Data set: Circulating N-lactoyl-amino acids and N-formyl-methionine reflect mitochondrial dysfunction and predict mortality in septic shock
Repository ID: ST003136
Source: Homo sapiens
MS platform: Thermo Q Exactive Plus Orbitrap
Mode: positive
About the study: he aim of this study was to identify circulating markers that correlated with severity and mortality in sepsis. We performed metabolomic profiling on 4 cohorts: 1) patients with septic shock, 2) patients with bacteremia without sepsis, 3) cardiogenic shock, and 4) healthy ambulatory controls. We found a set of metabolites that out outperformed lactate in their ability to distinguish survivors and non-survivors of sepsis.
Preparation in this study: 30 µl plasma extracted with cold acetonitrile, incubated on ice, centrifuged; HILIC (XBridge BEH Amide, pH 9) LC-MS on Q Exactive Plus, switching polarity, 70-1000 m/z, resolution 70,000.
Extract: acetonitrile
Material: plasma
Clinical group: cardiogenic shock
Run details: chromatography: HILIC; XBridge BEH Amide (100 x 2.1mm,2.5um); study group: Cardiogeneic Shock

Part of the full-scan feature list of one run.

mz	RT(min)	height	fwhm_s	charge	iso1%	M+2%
760.459	4.33	2.5e5	13	2	87	-
919.882	4.33	2.4e5	6	-	-	-
209.056	4.33	2.3e5	6	-	-	-
738.949	4.33	2.3e5	11	-	-	-
396.069	4.33	2.3e5	5	-	-	-
177.069	4.33	2.2e5	7	-	-	-
781.716	4.33	2.2e5	6	-	-	-
759.703	4.33	2.1e5	11	-	-	-
727.692	4.33	2.1e5	9	-	-	-
770.710	4.33	2.0e5	8	2	86	-
705.678	4.33	1.8e5	8	-	-	-
716.936	4.33	1.8e5	14	-	-	-
793.223	4.33	1.7e5	7	-	-	-
920.217	4.33	1.7e5	12	3	88	-
748.696	4.33	1.6e5	9	2	82	-
948.559	4.33	1.6e5	9	1	92	-
371.074	4.33	1.4e5	9	-	-	-
349.092	4.33	1.3e5	7	-	-	-
761.213	4.33	1.2e5	9	-	-	-
890.865	4.33	1.1e5	5	-	-	-
949.903	4.33	1.0e5	9	-	-	-
111.117	4.33	7.7e4	9	-	-	-
263.139	4.35	4.8e5	6	-	-	-
749.704	4.35	3.7e5	7	-	-	-
782.975	4.35	3.6e5	8	-	-	-
804.737	4.35	3.0e5	7	2	65	-
793.479	4.35	3.0e5	6	2	77	-
815.744	4.35	2.2e5	8	2	96	-
934.893	4.35	1.9e5	8	-	-	-
803.730	4.35	1.6e5	9	-	-	-
849.015	4.35	1.6e5	9	-	-	-
792.973	4.35	1.6e5	12	-	-	-
759.955	4.35	9.1e4	11	-	-	-
159.113	4.35	7.8e4	8	-	-	-
220.118	4.37	1.7e6	5	1	11	-
242.100	4.37	9.9e5	6	-	-	-
331.150	4.37	8.8e5	6	-	-	-
344.137	4.37	5.9e5	7	-	-	-
313.115	4.37	5.1e5	6	-	-	-
372.176	4.37	5.0e5	4	-	-	-
